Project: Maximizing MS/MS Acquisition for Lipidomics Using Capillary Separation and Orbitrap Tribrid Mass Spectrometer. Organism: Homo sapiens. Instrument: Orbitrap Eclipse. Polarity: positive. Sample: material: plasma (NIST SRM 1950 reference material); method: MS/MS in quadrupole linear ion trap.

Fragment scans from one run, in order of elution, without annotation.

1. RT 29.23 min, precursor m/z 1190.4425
x=95.019 y=9
x=106.880 y=5
x=111.014 y=4
x=184.144 y=9
x=272.279 y=10
x=299.254 y=19
x=346.376 y=100
x=347.132 y=6
x=384.765 y=10
x=392.720 y=4
x=399.931 y=7
x=412.835 y=8
x=427.921 y=5
x=441.217 y=5
x=452.883 y=12
x=468.794 y=6
x=471.969 y=5
x=483.776 y=4
x=491.203 y=5
x=492.725 y=10
x=516.990 y=7
x=526.387 y=7
x=538.911 y=6
x=570.663 y=20
x=571.493 y=5
x=576.672 y=5
x=601.003 y=6
x=620.826 y=14
x=624.241 y=8
x=638.304 y=5
x=651.946 y=4
x=693.231 y=7
x=735.159 y=6

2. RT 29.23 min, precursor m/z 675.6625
x=88.068 y=100
x=184.035 y=88
x=383.721 y=11
x=398.899 y=4
x=425.978 y=6
x=467.832 y=8
x=509.896 y=7
x=552.032 y=9

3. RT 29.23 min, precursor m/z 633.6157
x=81.094 y=21
x=93.071 y=12
x=107.019 y=12
x=109.117 y=14
x=120.980 y=9
x=134.998 y=9
x=148.938 y=9
x=165.164 y=12
x=184.031 y=8
x=264.319 y=8
x=313.227 y=25
x=335.305 y=16
x=337.045 y=22
x=337.372 y=100
x=339.242 y=42
x=354.886 y=10
x=356.751 y=27
x=384.771 y=41
x=398.797 y=18
x=399.664 y=19
x=400.000 y=14
x=426.705 y=57
x=427.141 y=10
x=427.523 y=17
x=440.676 y=9
x=442.032 y=11
x=442.751 y=9
x=455.872 y=9
x=468.859 y=84
x=469.724 y=12
x=483.263 y=8
x=483.925 y=29
x=511.056 y=78
x=525.858 y=37
x=552.957 y=61
x=599.470 y=63

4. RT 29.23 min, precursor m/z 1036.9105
x=81.042 y=12
x=95.058 y=4
x=131.118 y=11
x=178.968 y=13
x=183.905 y=78
x=266.172 y=6
x=337.170 y=21
x=340.997 y=13
x=405.497 y=18
x=449.287 y=100
x=449.755 y=10
x=450.060 y=13
x=503.233 y=13
x=511.336 y=7
x=534.575 y=7
x=552.460 y=18
x=596.867 y=14
x=610.706 y=38
x=640.633 y=26
x=659.250 y=11
x=724.311 y=14
x=780.566 y=10
x=801.525 y=6
x=810.225 y=12
x=815.637 y=6
x=846.820 y=5
x=848.319 y=8
x=849.855 y=11
x=975.798 y=6

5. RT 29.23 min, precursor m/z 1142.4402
x=268.283 y=19
x=355.698 y=25
x=356.711 y=100
x=382.755 y=13
x=383.717 y=13
x=384.693 y=50
x=385.079 y=23
x=396.717 y=12
x=398.816 y=25
x=410.715 y=11
x=426.886 y=42
x=438.758 y=12
x=440.932 y=16
x=468.846 y=22
x=482.858 y=12
x=492.802 y=25
x=494.999 y=11
x=520.825 y=20
x=522.900 y=13
x=560.982 y=13
x=577.100 y=12
x=578.945 y=24
x=601.052 y=24
x=605.983 y=15
x=608.977 y=44
x=619.142 y=28
x=620.913 y=19
x=624.104 y=15
x=626.055 y=14
x=650.053 y=16
x=651.075 y=31
x=652.130 y=13
x=661.106 y=15
x=693.125 y=27
x=693.880 y=14
x=735.168 y=51

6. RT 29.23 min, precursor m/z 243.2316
x=54.976 y=30
x=56.962 y=100
x=66.999 y=9
x=69.015 y=27
x=71.083 y=31
x=74.914 y=5
x=81.068 y=9
x=83.087 y=16
x=85.045 y=11
x=89.044 y=23
x=93.012 y=8
x=95.014 y=12
x=97.070 y=11
x=102.063 y=5
x=103.027 y=14
x=109.058 y=7
x=113.082 y=5
x=117.017 y=5
x=123.075 y=4

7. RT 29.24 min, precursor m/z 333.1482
x=56.953 y=100
x=68.884 y=5
x=81.011 y=6
x=95.117 y=4
x=97.080 y=6
x=99.008 y=8
x=109.052 y=30
x=119.006 y=5
x=121.080 y=6
x=122.982 y=7
x=137.108 y=9
x=147.160 y=5
x=149.082 y=6
x=162.876 y=5
x=168.059 y=5
x=169.132 y=12
x=182.984 y=10
x=197.017 y=20
x=209.148 y=5
x=269.216 y=5
x=273.209 y=4
x=276.955 y=17
x=287.022 y=5
x=291.037 y=12
x=315.090 y=6

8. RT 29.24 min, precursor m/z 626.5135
x=81.066 y=6
x=91.063 y=5
x=93.127 y=5
x=95.042 y=10
x=97.095 y=5
x=109.090 y=5
x=250.181 y=7
x=252.242 y=7
x=262.276 y=57
x=264.289 y=100
x=280.323 y=10
x=282.286 y=17
x=341.322 y=13
x=342.366 y=12
x=516.432 y=6
x=610.667 y=55

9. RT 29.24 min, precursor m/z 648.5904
x=68.997 y=6
x=81.086 y=13
x=82.941 y=16
x=95.115 y=20
x=97.127 y=5
x=109.087 y=7
x=121.071 y=7
x=134.980 y=7
x=136.163 y=5
x=159.089 y=5
x=183.935 y=14
x=185.234 y=5
x=202.127 y=5
x=225.142 y=5
x=254.319 y=5
x=264.277 y=30
x=265.201 y=13
x=266.227 y=6
x=282.225 y=23
x=284.297 y=9
x=299.101 y=40
x=300.319 y=42
x=327.257 y=25
x=328.379 y=6
x=339.346 y=5
x=346.324 y=88
x=346.953 y=5
x=370.366 y=6
x=441.382 y=5
x=480.484 y=7
x=536.484 y=25
x=570.541 y=100
x=571.519 y=8
x=592.281 y=5
x=592.611 y=11
x=630.567 y=37

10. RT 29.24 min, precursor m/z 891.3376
x=184.075 y=11
x=314.376 y=100
x=874.314 y=27

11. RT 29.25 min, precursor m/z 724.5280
x=67.051 y=7
x=79.093 y=5
x=81.086 y=11
x=91.113 y=14
x=95.100 y=12
x=97.025 y=8
x=106.994 y=8
x=119.082 y=11
x=121.131 y=13
x=122.986 y=5
x=128.995 y=7
x=131.117 y=7
x=133.111 y=14
x=135.016 y=6
x=137.048 y=18
x=146.892 y=16
x=148.936 y=5
x=160.982 y=8
x=183.945 y=27
x=203.247 y=21
x=269.161 y=14
x=279.011 y=5
x=337.291 y=5
x=346.269 y=5
x=361.296 y=100
x=364.143 y=31
x=438.226 y=6
x=453.278 y=9
x=541.600 y=8
x=549.548 y=6
x=578.564 y=10
x=598.578 y=6
x=600.298 y=7
x=600.609 y=5
x=665.182 y=5
x=706.535 y=9

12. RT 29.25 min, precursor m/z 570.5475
x=69.048 y=5
x=71.044 y=9
x=81.100 y=8
x=83.062 y=5
x=85.068 y=8
x=94.989 y=10
x=97.101 y=5
x=109.098 y=8
x=123.142 y=5
x=270.311 y=9
x=368.419 y=12
x=568.560 y=100

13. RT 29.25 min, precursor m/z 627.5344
x=67.041 y=19
x=68.971 y=14
x=71.030 y=19
x=79.047 y=14
x=81.053 y=29
x=83.115 y=12
x=85.107 y=18
x=91.093 y=16
x=93.080 y=15
x=95.099 y=35
x=97.003 y=16
x=105.061 y=15
x=107.082 y=8
x=111.118 y=7
x=117.092 y=7
x=119.002 y=15
x=121.087 y=15
x=133.071 y=11
x=135.078 y=14
x=147.070 y=6
x=149.096 y=7
x=175.130 y=5
x=203.198 y=12
x=224.979 y=5
x=227.046 y=7
x=239.072 y=5
x=241.143 y=5
x=262.181 y=7
x=271.252 y=5
x=289.282 y=5
x=339.340 y=8
x=341.353 y=100
x=395.354 y=7
x=515.372 y=17
x=522.467 y=7
x=571.547 y=9

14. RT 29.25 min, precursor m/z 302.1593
x=54.993 y=8
x=56.947 y=17
x=57.981 y=7
x=69.037 y=5
x=71.072 y=6
x=81.028 y=6
x=86.112 y=5
x=94.992 y=6
x=99.048 y=100
x=102.129 y=11
x=123.101 y=7
x=141.085 y=9
x=202.229 y=5
x=213.112 y=13

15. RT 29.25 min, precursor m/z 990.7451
x=197.104 y=5
x=264.238 y=20
x=282.244 y=15
x=300.224 y=24
x=318.318 y=5
x=630.677 y=8
x=648.691 y=100
x=666.722 y=26

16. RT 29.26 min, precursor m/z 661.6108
x=439.278 y=22
x=495.365 y=100
x=551.372 y=65
x=607.462 y=30

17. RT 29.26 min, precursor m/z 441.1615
x=54.939 y=4
x=56.941 y=7
x=69.084 y=6
x=71.043 y=6
x=81.074 y=5
x=83.090 y=8
x=95.063 y=7
x=97.080 y=9
x=99.046 y=100
x=111.025 y=10
x=121.050 y=8
x=129.085 y=7
x=147.094 y=5
x=159.060 y=17
x=181.144 y=5
x=247.287 y=5
x=265.284 y=5
x=328.100 y=5
x=329.081 y=13
x=341.277 y=6
x=352.058 y=31
x=356.691 y=14
x=370.754 y=7
x=381.327 y=20
x=383.967 y=5
x=385.137 y=14
x=398.717 y=6

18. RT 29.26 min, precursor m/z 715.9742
x=184.032 y=9
x=356.697 y=28
x=357.088 y=9
x=384.855 y=90
x=385.369 y=8
x=398.821 y=16
x=399.770 y=28
x=400.767 y=20
x=425.806 y=18
x=426.785 y=99
x=427.438 y=7
x=440.701 y=14
x=441.301 y=14
x=441.743 y=32
x=442.126 y=7
x=442.688 y=10
x=468.886 y=70
x=479.801 y=11
x=483.828 y=29
x=495.764 y=7
x=507.759 y=7
x=510.923 y=100
x=514.829 y=28
x=515.926 y=7
x=521.762 y=16
x=526.895 y=8
x=536.853 y=13
x=542.857 y=40
x=549.901 y=7
x=552.463 y=13
x=563.879 y=10
x=564.184 y=9
x=564.929 y=21
x=578.977 y=54
x=591.917 y=18
x=606.033 y=39

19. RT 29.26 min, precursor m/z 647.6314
x=68.924 y=6
x=70.989 y=11
x=80.870 y=14
x=85.022 y=7
x=109.118 y=8
x=111.072 y=6
x=121.109 y=13
x=161.018 y=14
x=184.113 y=10
x=203.146 y=8
x=225.162 y=9
x=243.137 y=6
x=253.252 y=9
x=264.106 y=32
x=265.297 y=14
x=272.339 y=11
x=282.319 y=36
x=284.240 y=12
x=298.258 y=6
x=299.316 y=80
x=300.215 y=48
x=327.407 y=27
x=336.976 y=6
x=342.271 y=6
x=346.349 y=98
x=356.783 y=9
x=361.017 y=7
x=366.426 y=6
x=370.316 y=12
x=389.363 y=6
x=498.156 y=9
x=536.425 y=24
x=557.350 y=6
x=570.668 y=100
x=592.384 y=13
x=630.688 y=51

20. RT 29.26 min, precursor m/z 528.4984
x=71.089 y=4
x=83.010 y=4
x=85.107 y=19
x=86.076 y=12
x=102.139 y=100
x=104.097 y=33
x=110.994 y=6
x=133.043 y=6
x=163.002 y=4
x=184.052 y=51
x=244.245 y=4
x=283.287 y=4
x=297.226 y=4
x=398.680 y=6
x=401.980 y=5
x=439.177 y=4
x=472.345 y=8
x=475.316 y=9
x=486.669 y=6
x=510.335 y=5
x=511.378 y=9
x=528.505 y=24

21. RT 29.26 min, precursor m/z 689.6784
x=83.055 y=5
x=85.110 y=6
x=86.097 y=12
x=95.096 y=4
x=102.064 y=100
x=103.136 y=31
x=104.114 y=22
x=183.984 y=86
x=185.146 y=21
x=347.157 y=4
x=387.028 y=4
x=466.947 y=5
x=470.056 y=5
x=481.668 y=5
x=507.984 y=9
x=508.925 y=5
x=522.882 y=5
x=523.300 y=9
x=549.941 y=13
x=593.547 y=7
x=635.451 y=8
x=645.679 y=7

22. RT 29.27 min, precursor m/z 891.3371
x=183.997 y=100
x=184.935 y=4
x=224.970 y=5
x=282.998 y=6
x=299.112 y=6
x=314.294 y=24
x=315.377 y=38
x=492.468 y=6
x=624.607 y=6
x=875.095 y=6
x=875.434 y=14

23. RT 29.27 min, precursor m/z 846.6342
x=71.027 y=5
x=86.098 y=17
x=146.904 y=12
x=184.064 y=100
x=286.212 y=5
x=641.581 y=8
x=663.646 y=27
x=787.622 y=52

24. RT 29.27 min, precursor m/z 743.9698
x=68.997 y=5
x=97.004 y=5
x=109.093 y=7
x=125.085 y=4
x=184.045 y=100
x=185.108 y=17
x=240.227 y=5
x=293.256 y=4
x=299.104 y=6
x=355.228 y=5
x=359.055 y=4
x=384.960 y=12
x=399.731 y=7
x=412.864 y=26
x=415.659 y=5
x=426.709 y=5
x=427.752 y=20
x=428.273 y=6
x=441.753 y=6
x=454.746 y=26
x=469.821 y=14
x=495.818 y=6
x=497.026 y=30
x=497.545 y=5
x=510.902 y=5
x=511.941 y=51
x=526.061 y=12
x=538.115 y=7
x=538.875 y=53
x=571.377 y=5
x=579.091 y=6
x=584.700 y=8
x=602.626 y=17
x=603.576 y=6
x=620.940 y=41
x=725.700 y=6

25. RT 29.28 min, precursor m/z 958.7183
x=136.889 y=4
x=184.001 y=9
x=245.254 y=7
x=250.243 y=100
x=252.235 y=9
x=263.940 y=10
x=264.252 y=78
x=268.259 y=26
x=282.246 y=14
x=371.180 y=12
x=497.178 y=5
x=586.681 y=22
x=598.753 y=16
x=600.644 y=13
x=603.438 y=5
x=616.557 y=37
x=617.021 y=18
x=778.708 y=8
x=848.160 y=6

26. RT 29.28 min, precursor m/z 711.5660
x=81.080 y=7
x=85.073 y=5
x=95.110 y=14
x=109.067 y=11
x=125.017 y=5
x=265.134 y=4
x=339.290 y=14
x=413.459 y=4
x=439.282 y=30
x=453.234 y=9
x=467.387 y=19
x=523.482 y=19
x=537.492 y=8
x=570.674 y=8
x=571.582 y=100
x=610.533 y=35
x=610.949 y=8
x=677.532 y=5

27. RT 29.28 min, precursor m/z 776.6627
x=86.111 y=7
x=146.881 y=8
x=184.086 y=100
x=185.071 y=16
x=186.016 y=10
x=315.318 y=5
x=316.238 y=6
x=385.280 y=9
x=593.614 y=11
x=635.551 y=5
x=717.547 y=8

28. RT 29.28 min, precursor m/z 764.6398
x=184.143 y=70
x=185.103 y=28
x=186.103 y=13
x=236.205 y=5
x=250.187 y=6
x=262.271 y=100
x=264.254 y=4
x=280.275 y=8
x=584.589 y=6
x=586.601 y=6
x=602.594 y=5
x=623.483 y=7

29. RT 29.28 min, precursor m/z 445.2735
x=57.017 y=17
x=71.082 y=14
x=72.939 y=12
x=91.059 y=9
x=121.148 y=6
x=139.107 y=15
x=140.090 y=7
x=149.070 y=11
x=167.093 y=8
x=185.126 y=29
x=186.152 y=18
x=203.096 y=100
x=204.153 y=66
x=223.050 y=4
x=277.076 y=6
x=341.087 y=7
x=358.988 y=41

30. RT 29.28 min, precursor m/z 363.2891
x=54.947 y=5
x=57.013 y=60
x=67.051 y=15
x=69.085 y=10
x=70.958 y=5
x=80.941 y=23
x=83.040 y=10
x=85.073 y=5
x=88.970 y=9
x=93.120 y=9
x=97.025 y=4
x=99.030 y=5
x=107.064 y=8
x=109.022 y=11
x=121.074 y=11
x=123.104 y=14
x=133.083 y=6
x=135.043 y=13
x=143.017 y=6
x=145.117 y=8
x=148.978 y=100
x=151.010 y=5
x=153.157 y=5
x=163.114 y=5
x=173.011 y=7
x=175.020 y=4
x=187.209 y=5
x=195.088 y=6
x=201.936 y=6
x=215.978 y=7
x=251.018 y=41
x=289.233 y=14
x=307.115 y=16
x=327.245 y=6
x=335.238 y=9
x=345.214 y=10
